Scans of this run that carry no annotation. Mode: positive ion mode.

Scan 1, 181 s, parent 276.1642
mz | 72.0810 | 98.0601 | 114.1021 | 115.0850 | 120.0804 | 130.0640 | 131.1296 | 157.1087 | 171.0423 | 191.0826 | 197.1021 | 207.0810 | 209.0976 | 219.0814 | 223.0760 | 230.0766 | 235.0755 | 237.0893 | 247.0761 | 248.0770 | 263.0710 | 264.0720 | 265.0854 | 266.0879
Abund | 15 | 28 | 20 | 7 | 28 | 5 | 47 | 32 | 21 | 7 | 4 | 15 | 10 | 20 | 6 | 4 | 24 | 26 | 23 | 4 | 77 | 12 | 100 | 22

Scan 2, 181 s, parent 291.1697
mz | 72.0795 | 97.0762 | 98.0593 | 114.1021 | 115.0852 | 131.1292 | 132.1299 | 135.0332 | 147.0440 | 153.0413 | 157.1084 | 175.0399 | 201.0551 | 212.1046 | 235.0741 | 241.0907 | 249.0891 | 252.0770 | 253.0817 | 262.0560 | 263.0714 | 265.0905 | 267.1038 | 268.1020 | 277.0879 | 278.0575 | 279.0603 | 291.1672
Abund | 18 | 19 | 58 | 70 | 15 | 100 | 16 | 11 | 18 | 16 | 81 | 24 | 33 | 11 | 47 | 13 | 20 | 15 | 15 | 12 | 34 | 12 | 31 | 12 | 36 | 73 | 10 | 25

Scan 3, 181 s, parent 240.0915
mz | 67.0437 | 78.0338 | 79.0420 | 106.0657 | 107.0354 | 107.0687 | 134.0596 | 135.0315 | 136.0414 | 153.0415 | 162.0545 | 163.0589 | 180.0660
Abund | 6 | 4 | 9 | 41 | 24 | 5 | 56 | 89 | 10 | 43 | 100 | 9 | 11

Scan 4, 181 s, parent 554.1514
mz | 139.0385 | 164.0325 | 193.0692 | 210.0766 | 232.0593 | 236.0692 | 240.0926 | 274.0693 | 307.0601 | 321.0568 | 322.0543 | 331.0294 | 339.0527 | 381.0742 | 413.0939 | 415.0784 | 445.0894 | 457.1600 | 463.0969 | 464.1075 | 518.1143 | 519.1260 | 520.1182 | 534.1149 | 536.1323 | 537.1382 | 538.1416 | 552.1182
Abund | 7 | 5 | 5 | 6 | 9 | 5 | 6 | 5 | 5 | 7 | 8 | 5 | 6 | 8 | 5 | 5 | 13 | 9 | 8 | 6 | 44 | 7 | 6 | 5 | 100 | 25 | 10 | 6

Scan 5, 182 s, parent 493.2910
mz | 98.0971 | 100.0763 | 112.1122 | 119.0488 | 120.0569 | 129.1388 | 145.0280 | 155.1179 | 212.1760 | 214.1918 | 229.2029 | 247.0765 | 251.0708 | 252.0751 | 253.0851 | 265.0864 | 266.0894 | 322.1448 | 419.1990 | 450.2371 | 464.2507 | 476.2563
Abund | 8 | 6 | 5 | 18 | 12 | 9 | 6 | 31 | 5 | 11 | 31 | 4 | 38 | 7 | 4 | 100 | 13 | 11 | 4 | 5 | 11 | 5

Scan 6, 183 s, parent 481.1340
mz | 84.0416 | 120.0806 | 148.0417 | 164.0334 | 249.0931 | 329.0737 | 387.1177 | 417.1176 | 435.1115 | 445.1038 | 446.1088 | 447.1087 | 448.1201 | 461.1008 | 463.1123 | 464.1153 | 465.1236
Abund | 5 | 6 | 7 | 7 | 5 | 5 | 4 | 4 | 4 | 98 | 38 | 8 | 6 | 5 | 100 | 48 | 12

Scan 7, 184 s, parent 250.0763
mz | 81.0337 | 90.0343 | 92.0504 | 105.0344 | 106.0649 | 107.0488 | 116.0491 | 118.0287 | 119.0124 | 120.0449 | 121.0288 | 132.0444 | 133.0277 | 133.0521 | 134.0599 | 136.0389 | 144.0439 | 146.0231 | 148.0387 | 152.0491 | 160.0374 | 161.0467 | 162.0549 | 176.0691 | 190.0486 | 196.0411 | 204.0658 | 232.0585
Abund | 20 | 18 | 18 | 17 | 36 | 100 | 25 | 64 | 18 | 65 | 27 | 22 | 25 | 22 | 96 | 18 | 30 | 100 | 39 | 33 | 22 | 20 | 90 | 26 | 31 | 20 | 39 | 39

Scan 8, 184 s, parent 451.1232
mz | 299.0562 | 415.0927 | 416.0967 | 433.1028 | 434.1084 | 435.1122
Abund | 5 | 100 | 30 | 75 | 24 | 6

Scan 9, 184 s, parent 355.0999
mz | 263.0849 | 275.0841 | 291.0766 | 319.0707 | 320.0746 | 337.0818 | 338.0879
Abund | 4 | 8 | 9 | 100 | 19 | 29 | 5

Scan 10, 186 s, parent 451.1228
mz | 86.0972 | 120.0818 | 160.0413 | 164.0341 | 166.0468 | 174.0570 | 232.0574 | 247.0757 | 299.0500 | 300.0626 | 311.0667 | 313.0640 | 329.0642 | 330.0688 | 335.0652 | 339.0868 | 341.0731 | 353.0746 | 359.0714 | 371.0858 | 377.0779 | 383.0794 | 413.0760 | 415.0910 | 416.0971 | 417.0983 | 433.1047 | 434.1084
Abund | 7 | 8 | 9 | 11 | 11 | 7 | 7 | 8 | 14 | 8 | 9 | 8 | 39 | 12 | 9 | 14 | 8 | 21 | 15 | 8 | 7 | 17 | 11 | 100 | 30 | 11 | 58 | 11

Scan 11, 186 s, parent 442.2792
mz | 72.0813 | 107.0490 | 149.0594 | 205.1334 | 206.1178 | 207.1206 | 220.1340 | 276.2068 | 277.1917 | 294.2176
Abund | 10 | 21 | 6 | 18 | 100 | 15 | 6 | 6 | 11 | 6

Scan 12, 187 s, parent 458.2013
mz | 108.0441 | 124.0757 | 138.0915 | 139.0929 | 168.0662 | 226.0511 | 281.0955 | 283.0698 | 286.0714 | 299.1032 | 300.1034 | 303.0971 | 304.0820 | 305.0848 | 317.1134 | 318.1179 | 319.0961 | 321.1081 | 322.1104
Abund | 4 | 24 | 70 | 8 | 7 | 5 | 6 | 4 | 28 | 100 | 20 | 17 | 37 | 7 | 98 | 22 | 8 | 25 | 5

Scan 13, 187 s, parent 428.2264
mz | 120.0796 | 138.0920 | 182.0825 | 227.1189 | 255.1123 | 256.1201 | 273.1231 | 274.1247 | 291.1361
Abund | 4 | 9 | 7 | 6 | 31 | 4 | 100 | 13 | 7

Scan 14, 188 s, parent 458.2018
mz | 123.0670 | 124.0759 | 138.0913 | 139.0945 | 168.0647 | 226.0500 | 281.0918 | 286.0706 | 287.0743 | 299.1032 | 300.1060 | 303.0981 | 304.0817 | 305.0833 | 317.1132 | 318.1153 | 321.1074 | 322.1102
Abund | 5 | 15 | 81 | 8 | 6 | 5 | 10 | 28 | 6 | 100 | 20 | 14 | 25 | 6 | 81 | 17 | 17 | 4

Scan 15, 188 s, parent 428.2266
mz | 138.0918 | 182.0820 | 255.1136 | 256.1161 | 273.1231 | 274.1262 | 291.1329
Abund | 6 | 5 | 25 | 8 | 100 | 15 | 8

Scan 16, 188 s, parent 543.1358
mz | 129.0660 | 177.0555 | 178.0519 | 260.0555 | 284.0338 | 286.0742 | 344.1745 | 345.0887 | 346.0922 | 348.0966 | 363.0961 | 364.1013 | 374.0853 | 381.1068 | 382.1092 | 391.0888 | 403.0984 | 421.1039 | 498.1234 | 505.1215 | 507.1004 | 508.1036 | 522.1408 | 523.1292 | 525.0561 | 525.1160 | 526.1134 | 527.1184
Abund | 7 | 9 | 6 | 12 | 6 | 11 | 8 | 42 | 20 | 6 | 90 | 29 | 7 | 64 | 21 | 17 | 9 | 7 | 6 | 6 | 24 | 11 | 7 | 8 | 8 | 100 | 28 | 8

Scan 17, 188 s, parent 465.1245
mz | 116.0712 | 136.0368 | 145.0307 | 148.0388 | 149.0423 | 152.0341 | 153.0425 | 154.0503 | 162.0139 | 166.0469 | 210.0103 | 218.0465 | 233.0916 | 236.0561 | 237.0613 | 240.1003 | 254.0667 | 255.0672 | 287.0396 | 353.0700 | 369.0836 | 387.0998 | 413.0808 | 431.0889 | 432.0872 | 449.0998 | 450.0971 | 463.1085
Abund | 5 | 6 | 4 | 19 | 6 | 5 | 5 | 5 | 5 | 9 | 5 | 12 | 4 | 76 | 15 | 4 | 100 | 9 | 5 | 5 | 5 | 5 | 7 | 33 | 8 | 34 | 4 | 4

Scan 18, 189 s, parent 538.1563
mz | 116.0703 | 178.0554 | 196.0605 | 222.0778 | 232.0623 | 265.0866 | 267.0259 | 317.0772 | 345.0858 | 349.0831 | 350.0998 | 355.0931 | 357.1016 | 363.0992 | 367.0947 | 368.0993 | 371.0915 | 381.1148 | 385.1003 | 386.1103 | 484.1197 | 502.1252 | 503.1246 | 507.1052 | 520.1351 | 521.1391 | 522.1392 | 538.1485
Abund | 6 | 6 | 18 | 10 | 7 | 6 | 7 | 6 | 13 | 21 | 7 | 13 | 9 | 12 | 38 | 17 | 8 | 10 | 12 | 17 | 12 | 57 | 10 | 7 | 94 | 37 | 13 | 100

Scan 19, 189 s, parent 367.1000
mz | 275.0845 | 303.0748 | 331.0709 | 332.0751 | 349.0830 | 350.0846
Abund | 5 | 9 | 100 | 20 | 33 | 7

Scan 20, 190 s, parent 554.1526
mz | 238.0386 | 428.0883 | 433.0907 | 445.0924 | 446.0952 | 447.1042 | 518.1205 | 519.1239 | 520.1403 | 534.1271 | 536.1298 | 537.1346 | 538.1415
Abund | 5 | 11 | 5 | 8 | 17 | 4 | 55 | 19 | 5 | 5 | 100 | 37 | 9

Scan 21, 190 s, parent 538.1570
mz | 128.0708 | 153.0413 | 191.0694 | 196.0633 | 204.0645 | 232.0590 | 268.0697 | 272.1273 | 317.0793 | 349.0910 | 355.0919 | 367.0904 | 368.0972 | 369.1033 | 385.1009 | 386.1124 | 425.0947 | 428.0878 | 446.1049 | 488.1071 | 502.1276 | 503.1270 | 506.1194 | 520.1360 | 521.1403 | 522.1365 | 524.1259 | 525.1151
Abund | 5 | 7 | 5 | 9 | 6 | 7 | 7 | 6 | 7 | 12 | 9 | 11 | 13 | 8 | 10 | 9 | 6 | 11 | 18 | 7 | 49 | 15 | 6 | 100 | 16 | 15 | 9 | 7

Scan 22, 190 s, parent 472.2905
mz | 72.0808 | 107.0494 | 137.0595 | 149.0610 | 179.0697 | 205.1334 | 206.0897 | 206.1173 | 207.1200 | 223.1446 | 235.1434 | 236.1273 | 237.1307 | 276.2046 | 277.1926 | 294.2192 | 306.2177 | 307.2075 | 317.1184 | 324.2287 | 455.2528 | 456.1813 | 456.2586
Abund | 12 | 22 | 28 | 8 | 9 | 11 | 4 | 100 | 11 | 8 | 21 | 95 | 18 | 7 | 8 | 7 | 7 | 8 | 4 | 4 | 11 | 4 | 6

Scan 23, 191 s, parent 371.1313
mz | 237.0656 | 265.0624 | 291.1111 | 307.1075 | 335.1025 | 336.1052 | 337.1080 | 353.1120 | 354.1162
Abund | 4 | 17 | 19 | 9 | 100 | 19 | 4 | 31 | 7

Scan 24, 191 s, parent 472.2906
mz | 72.0796 | 84.0830 | 100.0761 | 107.0506 | 137.0600 | 178.0844 | 205.1342 | 206.1178 | 207.1186 | 220.1339 | 235.1452 | 236.1280 | 237.1334 | 250.1447 | 277.1901 | 298.0718 | 299.0724 | 300.0789 | 307.2084 | 316.0809 | 317.0879 | 324.2258 | 433.1046 | 434.1044 | 451.1094 | 452.1173 | 453.1213 | 455.2484
Abund | 16 | 6 | 6 | 15 | 19 | 7 | 15 | 100 | 9 | 7 | 13 | 91 | 17 | 10 | 13 | 37 | 13 | 8 | 7 | 14 | 9 | 11 | 17 | 19 | 20 | 13 | 8 | 12

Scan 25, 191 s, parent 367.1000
mz | 247.0847 | 259.0864 | 265.0642 | 275.0861 | 287.0825 | 291.1139 | 303.0781 | 307.1076 | 331.0714 | 332.0750 | 333.0748 | 335.1017 | 349.0814 | 350.0854 | 353.1165
Abund | 4 | 4 | 9 | 5 | 11 | 9 | 10 | 8 | 100 | 15 | 6 | 54 | 34 | 7 | 10

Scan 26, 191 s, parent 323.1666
mz | 124.0749 | 136.0753 | 137.0793 | 138.0895 | 144.0802 | 164.0707 | 165.0758 | 182.0791
Abund | 31 | 88 | 8 | 5 | 4 | 100 | 6 | 5

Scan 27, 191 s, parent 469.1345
mz | 72.0823 | 84.0801 | 107.0503 | 120.0831 | 137.0597 | 178.0513 | 180.0693 | 205.1354 | 206.1167 | 207.1243 | 220.1344 | 235.1436 | 236.1283 | 238.0528 | 266.0459 | 274.0746 | 277.1913 | 278.1924 | 298.0722 | 299.0692 | 316.0806 | 317.0838 | 433.1023 | 434.1047 | 435.1170 | 450.1106 | 451.1140 | 452.1215
Abund | 4 | 6 | 7 | 4 | 20 | 6 | 4 | 5 | 32 | 5 | 6 | 10 | 35 | 6 | 6 | 5 | 8 | 5 | 100 | 11 | 48 | 8 | 63 | 24 | 9 | 5 | 67 | 16

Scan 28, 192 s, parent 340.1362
mz | 115.0548 | 117.0558 | 130.0647 | 132.0806 | 133.0818 | 134.0225 | 142.0633 | 144.0818 | 145.0823 | 152.0345 | 159.0915 | 160.0395 | 160.0747 | 160.0949 | 170.0575 | 188.0332
Abund | 13 | 18 | 56 | 91 | 8 | 5 | 11 | 15 | 8 | 5 | 100 | 6 | 7 | 12 | 17 | 6

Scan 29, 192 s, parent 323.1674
mz | 70.0654 | 91.0549 | 94.0655 | 96.0804 | 98.9736 | 120.0427 | 121.0319 | 124.0750 | 125.0791 | 130.0625 | 134.0645 | 136.0758 | 137.0803 | 141.0612 | 164.0713 | 165.0671 | 177.0583 | 177.0880 | 180.0665 | 182.0840 | 184.0347 | 188.0425 | 188.0759 | 191.0649 | 240.0653 | 244.0590 | 304.0800
Abund | 6 | 5 | 4 | 8 | 5 | 5 | 5 | 30 | 10 | 9 | 4 | 100 | 5 | 5 | 79 | 8 | 6 | 5 | 5 | 6 | 5 | 5 | 7 | 5 | 5 | 5 | 5

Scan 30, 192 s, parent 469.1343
mz | 72.0811 | 135.0321 | 136.0393 | 137.0576 | 206.1206 | 207.1162 | 225.0683 | 232.0829 | 236.1316 | 258.0773 | 277.1937 | 281.0914 | 298.0711 | 299.0771 | 299.1015 | 300.1051 | 301.0674 | 316.0776 | 317.1129 | 318.1163 | 335.1185 | 405.1116 | 422.0901 | 433.1031 | 434.1068 | 437.1071 | 451.1114 | 452.1190
Abund | 10 | 8 | 6 | 7 | 11 | 10 | 10 | 7 | 20 | 6 | 6 | 7 | 100 | 26 | 75 | 8 | 7 | 46 | 83 | 21 | 8 | 10 | 8 | 75 | 30 | 6 | 89 | 17

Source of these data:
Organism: Homo sapiens
Instrument: maXis
Preparation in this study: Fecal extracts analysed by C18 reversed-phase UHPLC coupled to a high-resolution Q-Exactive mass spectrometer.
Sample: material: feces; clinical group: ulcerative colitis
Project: IBD Severity Part 2 Human Samples
Keywords: Human, IBD, Fecal, Serum
Accession: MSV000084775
